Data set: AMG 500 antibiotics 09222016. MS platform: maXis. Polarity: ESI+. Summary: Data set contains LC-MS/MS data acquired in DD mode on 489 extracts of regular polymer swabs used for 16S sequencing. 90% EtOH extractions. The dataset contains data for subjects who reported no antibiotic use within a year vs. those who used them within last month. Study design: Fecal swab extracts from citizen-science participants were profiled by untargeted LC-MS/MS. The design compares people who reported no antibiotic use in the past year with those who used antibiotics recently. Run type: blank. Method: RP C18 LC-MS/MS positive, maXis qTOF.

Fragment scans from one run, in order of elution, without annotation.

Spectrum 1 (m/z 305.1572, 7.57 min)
peaks = [(85.0997,137),(137.1167,100),(199.1673,204),(237.2237,104),(285.8100,75),(303.1440,725),(303.1918,146),(305.1592,1000)]

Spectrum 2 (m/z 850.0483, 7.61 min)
peaks = [(183.9534,69),(212.9133,59),(236.9634,57),(243.9450,82),(245.9382,203),(246.9208,62),(248.9170,86),(299.9342,53),(320.9210,50),(359.9434,50),(431.9464,47),(563.9841,73),(655.9711,46),(675.9753,99),(808.0034,1000),(808.9971,198),(847.7171,48),(850.0457,83)]

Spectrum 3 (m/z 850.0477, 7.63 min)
peaks = [(243.9400,43),(245.9368,150),(246.9190,45),(248.9152,50),(452.9454,44),(563.9689,44),(675.9833,154),(808.0023,1000),(809.0086,207),(850.0444,69)]

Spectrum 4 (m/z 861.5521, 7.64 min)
peaks = [(83.0477,117),(147.0803,145),(149.0591,193),(163.1121,1000),(164.1155,130),(205.1239,116),(219.1747,185),(415.1761,486),(471.2382,537),(472.2418,143),(527.3007,572),(528.3035,204),(581.2352,259),(619.2928,114),(637.2988,265),(638.3026,118),(675.3580,121),(693.3595,119)]

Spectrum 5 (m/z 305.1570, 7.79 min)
peaks = [(111.1150,114),(113.0592,78),(172.1113,46),(303.0266,46),(303.1410,233),(305.1568,1000)]

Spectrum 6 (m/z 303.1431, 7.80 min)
peaks = [(123.1181,163),(133.0981,113),(135.1169,83),(142.1026,110),(184.8932,83),(240.2716,96),(242.2928,136),(261.0942,100),(262.8278,100),(301.1240,289),(301.2183,96),(303.1403,1000)]

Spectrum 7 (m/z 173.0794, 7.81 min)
peaks = [(95.0818,114),(173.0791,1000)]

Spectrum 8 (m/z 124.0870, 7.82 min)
peaks = [(81.0686,70),(107.0566,94),(124.0866,1000)]

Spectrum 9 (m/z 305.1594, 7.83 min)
peaks = [(215.1232,49),(227.1723,100),(245.1217,84),(285.1518,46),(286.2586,72),(303.1436,504),(305.1558,1000)]

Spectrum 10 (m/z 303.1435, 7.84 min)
peaks = [(95.0857,115),(145.0430,115),(209.1325,80),(251.0566,99),(299.9193,74),(300.1692,38),(301.1785,61),(303.1432,1000)]

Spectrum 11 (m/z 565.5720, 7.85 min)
peaks = [(175.1400,49),(281.2920,188),(282.2802,999),(283.2827,230),(299.3047,257),(309.3274,310),(310.3116,1000),(311.3145,299),(312.3173,46),(327.3387,437),(328.3202,71),(547.5498,67),(562.3323,46),(562.3776,45),(563.3732,63),(565.5673,660)]

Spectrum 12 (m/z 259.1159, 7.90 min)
peaks = [(109.1001,53),(117.0889,52),(199.1307,49),(259.1154,1000)]

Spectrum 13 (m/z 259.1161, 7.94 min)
peaks = [(121.0632,50),(190.0914,41),(240.2565,27),(259.1134,1000)]

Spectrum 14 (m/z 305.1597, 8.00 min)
peaks = [(81.0687,360),(87.0467,150),(99.0460,100),(199.1687,195),(303.1405,870),(305.1578,1000)]

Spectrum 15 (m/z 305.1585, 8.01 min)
peaks = [(121.0645,113),(145.1174,127),(226.8477,84),(259.1621,98),(277.0647,73),(280.8417,105),(303.1048,229),(303.1407,622),(303.1966,127),(305.1594,1000)]

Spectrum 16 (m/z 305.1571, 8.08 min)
peaks = [(123.1245,137),(167.1080,106),(199.1666,109),(303.1375,1000),(303.3140,62),(305.1535,792)]

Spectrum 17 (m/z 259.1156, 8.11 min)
peaks = [(112.0352,48),(133.1091,51),(257.2686,17),(259.1143,1000)]

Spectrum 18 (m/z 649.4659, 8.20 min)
peaks = [(87.0444,49),(123.1131,28),(164.9215,27),(167.0668,40),(173.0805,31),(185.0812,28),(195.0691,46),(213.0747,30),(229.0677,45),(294.1391,145),(295.1395,29),(312.1419,97),(365.1937,32),(480.2767,33),(535.3302,31),(537.3419,78),(647.4443,347),(649.4635,1000)]

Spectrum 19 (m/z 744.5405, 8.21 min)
peaks = [(117.0925,83),(216.1395,72),(244.1348,96),(251.0896,130),(262.1454,94),(308.1471,52),(317.2224,58),(460.2775,132),(521.2819,64),(572.3882,195),(573.3854,65),(632.4108,54),(633.4034,45),(684.5237,120),(685.5200,83),(687.4899,43),(742.5336,281),(744.5378,1000)]

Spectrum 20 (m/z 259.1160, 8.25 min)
peaks = [(83.0839,57),(145.1017,53),(175.1259,68),(257.2661,49),(259.1161,1000)]

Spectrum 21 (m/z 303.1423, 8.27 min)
peaks = [(113.0614,114),(162.9079,127),(250.8844,78),(301.1262,404),(303.1414,1000)]

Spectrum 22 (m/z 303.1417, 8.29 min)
peaks = [(113.0620,274),(121.1069,406),(131.0807,340),(144.0834,425),(145.0450,311),(177.1597,226),(199.1661,198),(210.0783,415),(283.2022,311),(301.0970,142),(301.1252,1000),(301.2676,217)]

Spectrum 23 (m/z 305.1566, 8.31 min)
peaks = [(91.0524,104),(121.0261,80),(124.1175,98),(199.1630,116),(247.0983,74),(264.1923,122),(303.1496,533),(303.2672,95),(305.1564,1000)]

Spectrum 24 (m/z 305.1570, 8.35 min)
peaks = [(151.1532,88),(186.0730,75),(195.1448,108),(199.1685,65),(207.0988,53),(244.1693,80),(275.1353,106),(303.1418,869),(303.2946,73),(305.1578,1000)]

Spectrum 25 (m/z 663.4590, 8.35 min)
peaks = [(136.0642,234),(225.0753,172),(251.0466,324),(305.1172,118),(327.0806,468),(383.1435,445),(387.2576,157),(439.2037,1000),(440.2071,267),(495.2660,738),(496.2730,396),(552.3262,175),(605.4288,105),(607.3879,866),(608.3905,334),(660.5015,306),(661.4629,761),(663.4603,663)]

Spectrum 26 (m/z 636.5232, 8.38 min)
peaks = [(150.0911,88),(161.0607,61),(162.1271,70),(163.1103,84),(168.1037,52),(190.1236,102),(192.1355,128),(218.1215,54),(220.0964,56),(225.0782,151),(236.1321,112),(252.1272,53),(262.1064,221),(264.1228,1000),(265.1273,112),(280.1191,207),(282.1315,352),(283.1361,63)]

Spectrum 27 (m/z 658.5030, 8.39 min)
peaks = [(87.0428,44),(107.0503,16),(179.0718,23),(225.0760,74),(264.1242,22),(285.0984,19),(295.2986,16),(355.2081,16),(370.2342,16),(416.2447,33),(434.2547,113),(467.3302,16),(544.3699,66),(546.3768,109),(547.3925,26),(637.5012,16),(656.4839,341),(658.5007,1000)]

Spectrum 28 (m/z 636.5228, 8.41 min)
peaks = [(121.1016,40),(150.0916,139),(163.1118,122),(165.1220,44),(168.1021,54),(190.1234,55),(192.1378,83),(218.1223,44),(220.0960,86),(236.1314,91),(238.1103,50),(262.1074,116),(264.1236,1000),(265.1260,104),(280.1192,145),(282.1341,415)]

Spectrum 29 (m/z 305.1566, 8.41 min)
peaks = [(134.0719,57),(171.0752,84),(189.8781,67),(199.1688,165),(200.1665,29),(205.1051,75),(285.2472,67),(303.0963,52),(303.1378,439),(303.3109,67),(305.1552,1000)]

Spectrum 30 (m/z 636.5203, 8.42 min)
peaks = [(79.0530,68),(113.1319,79),(163.1085,60),(168.0996,94),(190.1198,148),(191.1087,79),(192.1346,64),(208.1343,67),(218.1229,88),(220.1002,55),(236.1258,76),(262.1084,116),(264.1243,1000),(265.1273,60),(280.1201,138),(282.1350,441),(283.1429,79),(634.5667,57)]

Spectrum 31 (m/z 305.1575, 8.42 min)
peaks = [(97.0653,92),(113.0631,116),(165.1260,50),(205.1102,74),(257.0955,47),(260.0497,119),(294.0571,45),(294.6802,42),(303.0807,63),(303.1409,1000),(305.1562,538)]

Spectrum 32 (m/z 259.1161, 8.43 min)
peaks = [(84.0498,18),(97.0995,23),(138.0955,18),(174.1051,32),(189.1644,21),(231.2481,20),(259.1143,1000)]

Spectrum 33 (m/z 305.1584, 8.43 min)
peaks = [(98.0617,87),(123.1201,51),(125.0976,135),(146.9642,92),(207.1402,62),(218.0831,51),(227.2111,89),(246.0442,98),(303.1414,702),(303.1899,65),(305.1607,1000)]

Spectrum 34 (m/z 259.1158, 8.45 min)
peaks = [(167.0816,17),(187.0581,22),(187.0868,23),(207.1120,10),(212.2011,18),(225.8413,35),(257.1002,22),(259.1158,1000)]

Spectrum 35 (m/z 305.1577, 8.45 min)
peaks = [(165.1354,118),(182.0907,108),(187.1494,65),(189.0689,103),(199.1734,251),(200.1787,68),(217.1535,148),(303.0965,78),(303.1411,822),(305.1554,1000)]

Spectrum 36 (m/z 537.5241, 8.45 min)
peaks = [(83.0848,69),(87.0452,77),(172.0995,147),(174.1157,195),(186.1184,174),(187.1244,623),(188.1297,219),(199.1257,183),(200.1302,72),(213.1396,140),(281.2950,129),(282.2809,1000),(283.2833,244),(299.3073,283),(340.2969,113),(355.3068,93),(356.3029,98),(369.3257,148)]

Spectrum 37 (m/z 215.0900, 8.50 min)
peaks = [(121.0284,112),(141.0869,48),(206.9332,70),(213.1473,57),(215.0909,1000)]

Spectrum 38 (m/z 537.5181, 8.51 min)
peaks = [(87.0418,41),(173.1093,47),(187.1234,321),(198.1167,73),(199.1217,110),(213.1426,68),(281.2991,155),(282.2798,293),(299.3043,317),(300.3085,44),(324.1563,36),(340.2854,63),(354.3013,48),(355.3057,142),(356.3155,69),(369.3245,164),(370.3298,43),(537.5168,1000)]

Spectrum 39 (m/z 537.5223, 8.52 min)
peaks = [(81.0681,37),(186.1108,81),(187.1240,302),(188.1282,32),(199.1248,81),(200.1306,66),(201.1413,48),(213.1422,135),(281.2951,79),(282.2823,390),(283.2790,91),(299.3073,138),(300.3094,45),(355.3079,123),(356.3096,43),(369.3296,111),(535.3312,44),(537.5153,1000)]

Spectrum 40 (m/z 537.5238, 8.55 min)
peaks = [(87.0429,102),(173.1069,191),(186.1183,167),(187.1241,835),(188.1256,99),(197.1119,123),(199.1237,330),(200.1295,120),(213.1412,165),(227.1535,123),(281.2960,321),(282.2795,1000),(283.2835,449),(299.3066,772),(340.2873,194),(354.2991,122),(355.3083,409),(369.3344,297)]

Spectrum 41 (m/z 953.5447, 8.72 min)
peaks = [(83.0471,82),(107.0487,214),(117.0913,123),(147.0803,123),(149.0605,242),(163.1117,1000),(164.1161,158),(205.1232,182),(415.1776,101),(563.2278,392),(564.2330,219),(619.2910,393),(620.2913,130),(675.3558,258),(729.2890,205),(730.3016,98),(731.4140,336),(732.4150,93)]

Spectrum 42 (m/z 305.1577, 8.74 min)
peaks = [(111.0423,60),(114.0642,60),(117.0926,44),(169.1031,71),(303.1427,420),(305.1562,1000)]

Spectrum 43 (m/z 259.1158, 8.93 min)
peaks = [(85.0641,15),(109.1011,20),(128.1033,15),(176.1210,15),(230.2454,28),(239.8958,16),(241.2050,22),(257.0932,22),(259.1153,1000)]

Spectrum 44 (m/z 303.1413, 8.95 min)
peaks = [(83.0848,64),(115.1003,66),(272.7787,37),(301.1281,378),(301.1987,73),(303.1429,1000)]

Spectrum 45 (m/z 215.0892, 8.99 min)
peaks = [(95.0828,61),(129.0407,48),(188.1137,64),(215.0871,1000)]

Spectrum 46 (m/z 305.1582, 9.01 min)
peaks = [(150.9423,77),(160.1189,75),(303.1118,70),(303.1431,660),(305.1595,1000)]

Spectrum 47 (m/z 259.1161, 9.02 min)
peaks = [(127.1079,13),(176.0845,20),(192.1896,14),(196.0278,18),(216.0993,17),(257.2074,10),(257.2667,21),(259.1161,1000)]

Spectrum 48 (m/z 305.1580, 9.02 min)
peaks = [(199.1733,164),(217.1112,79),(303.0991,108),(303.1390,390),(305.1555,1000)]

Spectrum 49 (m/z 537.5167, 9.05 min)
peaks = [(171.0884,31),(186.1162,42),(187.1241,250),(188.1286,40),(199.1240,86),(200.1317,47),(213.1373,43),(281.3001,74),(282.2795,172),(283.2827,32),(299.3069,111),(300.3085,28),(340.2844,49),(354.3029,32),(355.3110,73),(356.3151,20),(369.3280,32),(537.5168,1000)]

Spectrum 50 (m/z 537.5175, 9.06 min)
peaks = [(171.0921,33),(173.1059,32),(186.1155,48),(187.1246,199),(188.1263,21),(197.1055,25),(199.1233,65),(200.1326,54),(213.1417,67),(281.2960,42),(282.2784,148),(283.2815,27),(299.3069,100),(340.2838,46),(354.3049,42),(355.3171,51),(369.3275,50),(537.5165,1000)]

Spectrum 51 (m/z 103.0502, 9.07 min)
peaks = [(102.0519,102),(102.0919,218),(102.1273,1000),(102.8706,73),(103.0502,555)]

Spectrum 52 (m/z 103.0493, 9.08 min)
peaks = [(102.0697,127),(102.0921,85),(102.1269,1000),(102.9025,76),(103.0505,424)]

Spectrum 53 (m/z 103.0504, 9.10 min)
peaks = [(102.0920,132),(102.1265,1000),(103.0485,356),(103.1339,62)]

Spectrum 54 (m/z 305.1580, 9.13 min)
peaks = [(199.1641,103),(218.1181,87),(245.0988,87),(258.1411,59),(303.0920,85),(303.1416,195),(305.1607,1000)]

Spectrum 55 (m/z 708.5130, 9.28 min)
peaks = [(251.0479,168),(252.0551,77),(327.0794,390),(383.1434,307),(384.1400,63),(439.2018,416),(440.2076,115),(495.2684,692),(496.2713,259),(551.3268,250),(552.3396,131),(607.3925,322),(608.3934,152),(663.4557,1000),(664.4645,557),(666.5035,71),(706.4297,94),(706.6874,92)]

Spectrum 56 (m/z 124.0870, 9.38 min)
peaks = [(123.0908,113),(124.0397,44),(124.0881,1000)]

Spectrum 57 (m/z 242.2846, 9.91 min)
peaks = [(241.1366,48),(242.1270,65),(242.1727,187),(242.2841,1000)]

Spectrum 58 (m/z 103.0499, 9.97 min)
peaks = [(102.0599,132),(102.1267,1000),(103.0520,297),(103.1016,43),(103.1288,92)]

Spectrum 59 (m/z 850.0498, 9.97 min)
peaks = [(87.0442,40),(117.0924,56),(245.9366,110),(246.9230,93),(248.9162,89),(319.9297,70),(543.9547,44),(563.9681,86),(675.9799,133),(807.9993,1000),(809.0064,235)]

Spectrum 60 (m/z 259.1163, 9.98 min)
peaks = [(97.0637,66),(190.0553,108),(230.2613,113),(259.1187,1000)]

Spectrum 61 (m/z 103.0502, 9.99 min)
peaks = [(102.0902,130),(102.1278,1000),(102.9470,52),(103.0513,211),(103.1306,145)]

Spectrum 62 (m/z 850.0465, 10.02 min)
peaks = [(175.1338,54),(245.9361,144),(246.9214,62),(268.9283,47),(319.9336,61),(675.9725,108),(807.9987,1000),(808.9990,211),(850.0486,103)]

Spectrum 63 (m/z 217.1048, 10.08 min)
peaks = [(80.9472,38),(160.0858,67),(160.1078,70),(200.1993,67),(217.1068,1000)]

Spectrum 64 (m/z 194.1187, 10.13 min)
peaks = [(87.0490,87),(134.0681,39),(135.0436,454),(136.0456,50),(137.1110,21),(143.9734,67),(155.9688,62),(163.0883,110),(170.0548,51),(170.9754,55),(176.1191,48),(179.9952,76),(194.1189,1000)]

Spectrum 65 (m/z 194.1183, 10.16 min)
peaks = [(89.0576,161),(103.9474,149),(126.9700,200),(135.0450,741),(147.9813,106),(155.9778,188),(166.0966,82),(169.9806,267),(175.0960,102),(194.1150,1000)]

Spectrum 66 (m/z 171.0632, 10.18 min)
peaks = [(86.0580,57),(89.9059,77),(115.0212,116),(129.0577,95),(133.9210,80),(149.8279,34),(171.0643,1000)]

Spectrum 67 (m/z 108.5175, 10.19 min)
peaks = [(85.0060,164),(86.0088,187),(87.0044,154),(94.0112,271),(97.0103,832),(98.0123,238),(99.9667,117),(104.9449,122),(106.0152,1000),(107.0112,206)]

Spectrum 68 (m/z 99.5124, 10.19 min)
peaks = [(78.9987,71),(88.0058,154),(97.0099,1000),(98.0071,173)]

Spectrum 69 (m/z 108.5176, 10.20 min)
peaks = [(85.0076,228),(88.0035,168),(93.0073,60),(94.0075,98),(95.0138,100),(95.0329,81),(96.0130,74),(97.0083,555),(97.9425,77),(106.0139,1000),(107.0165,266)]

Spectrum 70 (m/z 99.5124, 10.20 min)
peaks = [(88.0042,234),(97.0095,1000),(98.0077,155)]

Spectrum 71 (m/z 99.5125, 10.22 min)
peaks = [(74.9365,46),(88.0042,193),(89.0022,52),(97.0097,1000),(98.0080,181)]

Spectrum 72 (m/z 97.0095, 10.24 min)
peaks = [(84.0040,239),(85.0061,931),(86.0040,321),(88.0018,233),(93.9546,214),(94.0120,220),(95.0104,239),(97.0096,1000)]

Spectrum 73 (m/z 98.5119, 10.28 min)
peaks = [(74.9371,64),(86.0092,61),(87.0036,1000),(88.0032,95),(90.9468,72),(96.0092,720),(97.0093,595)]

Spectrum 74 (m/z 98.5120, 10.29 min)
peaks = [(77.9985,84),(87.0040,826),(88.0050,108),(88.0217,121),(95.0110,47),(96.0090,1000),(97.0092,518)]
